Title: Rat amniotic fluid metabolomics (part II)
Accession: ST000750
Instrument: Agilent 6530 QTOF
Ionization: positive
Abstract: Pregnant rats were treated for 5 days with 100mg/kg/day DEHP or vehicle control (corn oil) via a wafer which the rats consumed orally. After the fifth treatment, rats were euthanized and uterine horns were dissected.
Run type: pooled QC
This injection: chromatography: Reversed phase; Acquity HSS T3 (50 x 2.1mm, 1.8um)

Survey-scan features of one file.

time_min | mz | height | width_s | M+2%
0.29 | 126.087 | 2.4e3 | 15 | -
0.38 | 130.000 | 2.0e3 | 3 | -
0.49 | 141.006 | 6.2e3 | 3 | -
0.49 | 99.979 | 2.8e3 | 3 | -
0.49 | 251.160 | 9.7e3 | 3 | -
0.49 | 114.987 | 8.7e3 | 3 | -
0.49 | 66.019 | 7.9e3 | 3 | -
0.49 | 68.983 | 7.3e3 | 3 | -
0.49 | 142.034 | 7.0e3 | 2 | -
0.49 | 143.001 | 3.1e3 | 3 | -
0.49 | 156.016 | 3.0e3 | 3 | -
0.49 | 129.019 | 2.9e3 | 3 | -
0.49 | 169.045 | 2.9e3 | 3 | -
0.49 | 197.991 | 2.7e3 | 3 | -
0.50 | 265.016 | 1.1e4 | 2 | -
0.50 | 266.016 | 4.0e3 | 3 | -
0.50 | 184.965 | 3.8e3 | 2 | -
0.50 | 267.014 | 3.6e3 | 3 | -
0.50 | 183.967 | 3.6e3 | 2 | -
0.50 | 270.946 | 2.6e3 | 3 | -
0.50 | 75.092 | 1.9e3 | 5 | -
0.51 | 129.138 | 1.1e4 | 6 | -
0.51 | 129.102 | 1.0e4 | 2 | -
0.51 | 115.086 | 9.1e3 | 4 | -
0.51 | 72.081 | 5.6e3 | 6 | -
0.51 | 70.065 | 2.2e3 | 2 | -
0.53 | 441.032 | 1.1e4 | 3 | -
0.53 | 155.079 | 9.7e3 | 3 | -
0.53 | 577.007 | 9.0e3 | 2 | -
0.53 | 305.057 | 7.5e3 | 2 | -
0.53 | 609.118 | 7.0e3 | 3 | -
0.53 | 541.132 | 6.0e3 | 3 | -
0.53 | 677.106 | 4.5e3 | 2 | -
0.53 | 474.144 | 2.7e3 | 3 | -
0.54 | 340.931 | 1.0e4 | 2 | -
0.54 | 313.035 | 9.3e3 | 3 | -
0.54 | 631.113 | 9.0e3 | 3 | -
0.54 | 476.907 | 8.4e3 | 2 | -
0.54 | 544.894 | 8.1e3 | 2 | -
0.54 | 343.025 | 7.6e3 | 3 | -
0.54 | 563.126 | 7.5e3 | 3 | -
0.54 | 612.883 | 6.9e3 | 2 | -
0.54 | 680.871 | 6.1e3 | 2 | -
0.54 | 699.098 | 5.4e3 | 2 | -
0.54 | 516.998 | 4.1e3 | 2 | -
0.54 | 275.037 | 2.1e3 | 3 | -
0.54 | 177.060 | 1.1e4 | 3 | -
0.54 | 446.887 | 8.0e3 | 2 | -
0.54 | 378.900 | 7.0e3 | 2 | -
0.54 | 174.937 | 5.7e3 | 3 | -
0.54 | 106.950 | 4.9e3 | 2 | -
0.54 | 245.046 | 3.8e3 | 3 | -
0.55 | 354.895 | 7.5e3 | 3 | -
0.56 | 595.235 | 1.1e4 | 2 | -
0.56 | 663.223 | 6.9e3 | 3 | -
0.56 | 641.231 | 6.8e3 | 2 | -
0.56 | 413.136 | 6.6e3 | 2 | -
0.56 | 148.935 | 5.4e3 | 3 | -
0.56 | 470.812 | 5.4e3 | 2 | -
0.56 | 538.804 | 5.4e3 | 2 | -
0.56 | 574.246 | 5.0e3 | 3 | -
0.56 | 210.890 | 3.4e3 | 3 | -
0.56 | 345.146 | 3.0e3 | 2 | -
0.57 | 138.906 | 7.9e3 | 2 | -
0.57 | 382.766 | 5.2e3 | 3 | -
0.57 | 442.723 | 4.4e3 | 3 | -
0.57 | 566.674 | 3.4e3 | 3 | -
0.57 | 200.860 | 2.6e3 | 3 | -
0.58 | 256.820 | 8.5e3 | 2 | -
0.58 | 198.862 | 8.3e3 | 2 | -
0.58 | 196.865 | 7.2e3 | 2 | -
0.58 | 254.824 | 6.4e3 | 2 | -
0.58 | 140.904 | 4.4e3 | 2 | -
0.58 | 322.812 | 3.6e3 | 2 | -
0.58 | 200.042 | 3.4e3 | 4 | -
0.58 | 452.750 | 3.0e3 | 3 | -
0.58 | 634.661 | 2.3e3 | 2 | -
0.59 | 450.752 | 4.4e3 | 3 | -
0.59 | 268.846 | 2.7e3 | 3 | -
0.59 | 326.806 | 2.5e3 | 3 | -
0.59 | 506.714 | 2.2e3 | 3 | -
0.59 | 644.687 | 2.5e3 | 2 | -
0.59 | 596.769 | 2.0e3 | 4 | -
0.61 | 143.030 | 2.5e3 | 2 | -
0.62 | 262.988 | 1.1e4 | 3 | -
0.62 | 494.826 | 9.7e3 | 2 | -
0.62 | 151.123 | 9.3e3 | 2 | -
0.62 | 254.803 | 9.0e3 | 2 | -
0.62 | 496.822 | 6.6e3 | 2 | -
0.62 | 492.829 | 6.4e3 | 2 | -
0.62 | 258.796 | 6.3e3 | 2 | -
0.62 | 372.718 | 6.2e3 | 2 | -
0.62 | 314.758 | 5.8e3 | 2 | -
0.62 | 177.111 | 5.4e3 | 2 | -
0.62 | 200.838 | 4.8e3 | 2 | -
0.62 | 430.679 | 4.6e3 | 2 | -
0.62 | 374.714 | 4.5e3 | 2 | -
0.62 | 432.674 | 4.3e3 | 2 | -
0.62 | 316.754 | 3.9e3 | 2 | -
0.62 | 429.047 | 3.3e3 | 4 | -
0.62 | 84.027 | 2.8e3 | 3 | -
0.62 | 212.817 | 2.3e3 | 2 | -
0.62 | 892.547 | 2.3e3 | 4 | -
0.63 | 378.905 | 1.1e4 | 2 | -
0.63 | 376.909 | 1.1e4 | 2 | -
0.63 | 320.946 | 1.1e4 | 3 | -
0.63 | 76.058 | 3.4e3 | 2 | -
0.63 | 141.049 | 3.4e3 | 3 | -
0.63 | 254.128 | 3.1e3 | 2 | -
0.64 | 180.992 | 1.0e4 | 3 | -
0.64 | 271.115 | 7.4e3 | 2 | -
0.64 | 223.070 | 5.6e3 | 2 | -
0.64 | 291.934 | 3.1e3 | 3 | -
0.64 | 145.027 | 2.8e3 | 3 | -
0.64 | 241.006 | 2.0e3 | 3 | -
0.64 | 176.018 | 1.1e4 | 3 | -
0.64 | 211.996 | 3.6e3 | 3 | -
0.64 | 225.106 | 2.8e3 | 2 | -
0.64 | 129.044 | 2.2e3 | 2 | -
0.65 | 332.075 | 3.9e3 | 2 | -
0.65 | 427.078 | 3.5e3 | 3 | -
0.65 | 423.051 | 1.9e3 | 3 | -
0.66 | 324.179 | 8.9e3 | 3 | -
0.66 | 351.051 | 3.4e3 | 3 | -
0.67 | 241.064 | 3.2e3 | 4 | -
0.67 | 226.074 | 2.2e3 | 7 | -
0.68 | 194.026 | 3.5e3 | 3 | -
0.68 | 400.061 | 3.0e3 | 4 | -
0.68 | 288.022 | 2.3e3 | 4 | -
0.69 | 178.114 | 7.6e3 | 3 | -
0.69 | 193.028 | 4.7e3 | 4 | -
0.69 | 292.191 | 4.4e3 | 3 | -
0.70 | 455.995 | 2.1e3 | 4 | -
0.70 | 398.035 | 1.9e3 | 3 | -
0.71 | 316.933 | 6.8e3 | 3 | -
0.71 | 310.108 | 6.2e3 | 3 | -
0.71 | 252.968 | 5.8e3 | 3 | -
0.71 | 686.995 | 5.6e3 | 3 | -
0.71 | 923.000 | 4.2e3 | 3 | -
0.71 | 417.052 | 2.8e3 | 3 | -
0.71 | 730.960 | 2.7e3 | 3 | -
0.71 | 114.060 | 2.6e3 | 3 | -
0.71 | 338.916 | 2.2e3 | 3 | -
0.71 | 552.927 | 2.1e3 | 2 | -
0.72 | 472.985 | 1.1e4 | 3 | -
0.72 | 189.132 | 9.6e3 | 8 | -
0.72 | 230.983 | 7.4e3 | 3 | -
0.72 | 665.011 | 6.9e3 | 2 | -
0.72 | 129.012 | 6.7e3 | 5 | -
0.72 | 494.967 | 5.0e3 | 3 | -
0.72 | 708.975 | 4.2e3 | 2 | -
0.72 | 439.039 | 3.9e3 | 4 | -
0.72 | 138.996 | 2.9e3 | 3 | -
0.72 | 274.949 | 2.4e3 | 3 | -
0.72 | 466.976 | 2.4e3 | 3 | -
0.72 | 879.021 | 2.3e3 | 2 | -
0.73 | 163.109 | 2.5e3 | 3 | -
0.73 | 79.017 | 2.4e3 | 4 | -
0.74 | 74.058 | 3.7e3 | 10 | -
0.74 | 156.074 | 7.8e3 | 12 | -
0.74 | 259.088 | 4.9e3 | 4 | -
0.74 | 284.017 | 3.9e3 | 4 | -
0.74 | 408.028 | 2.8e3 | 5 | -
0.74 | 181.004 | 2.3e3 | 2 | -
0.74 | 241.026 | 2.2e3 | 4 | -
0.75 | 125.984 | 1.0e4 | 5 | -
0.75 | 188.173 | 2.0e3 | 6 | -
0.76 | 148.979 | 3.8e3 | 4 | -
0.76 | 153.055 | 2.3e3 | 3 | -
0.77 | 176.119 | 3.7e3 | 10 | -
0.77 | 76.995 | 2.5e3 | 5 | -
0.78 | 187.054 | 9.0e3 | 8 | -
0.79 | 229.118 | 4.4e3 | 3 | -
0.79 | 174.035 | 2.7e3 | 3 | -
0.79 | 265.022 | 2.1e3 | 5 | -
0.79 | 241.014 | 2.6e3 | 2 | -
0.79 | 211.992 | 2.1e3 | 5 | -
0.80 | 170.018 | 5.4e3 | 3 | -
0.80 | 164.918 | 2.6e3 | 4 | -
0.81 | 160.131 | 9.6e3 | 5 | -
0.81 | 142.939 | 3.4e3 | 13 | -
0.81 | 167.090 | 2.9e3 | 7 | -
0.81 | 374.100 | 1.9e3 | 5 | -
0.82 | 233.983 | 6.5e3 | 5 | -
0.82 | 113.029 | 3.0e3 | 4 | -
0.83 | 137.047 | 7.1e3 | 6 | -
0.83 | 345.051 | 3.3e3 | 4 | -
0.84 | 266.073 | 9.6e3 | 4 | -
0.84 | 325.039 | 5.9e3 | 3 | -
0.84 | 90.054 | 3.3e3 | 8 | -
0.84 | 313.074 | 2.5e3 | 4 | -
0.84 | 154.055 | 2.4e3 | 7 | -
0.84 | 176.029 | 2.3e3 | 6 | -
0.84 | 303.057 | 7.0e3 | 3 | -
0.84 | 245.185 | 5.9e3 | 5 | -
0.84 | 247.127 | 4.9e3 | 5 | -
0.84 | 281.075 | 4.3e3 | 4 | -
0.84 | 173.086 | 3.9e3 | 5 | -
0.84 | 493.163 | 3.2e3 | 4 | -
0.84 | 264.045 | 2.8e3 | 5 | -
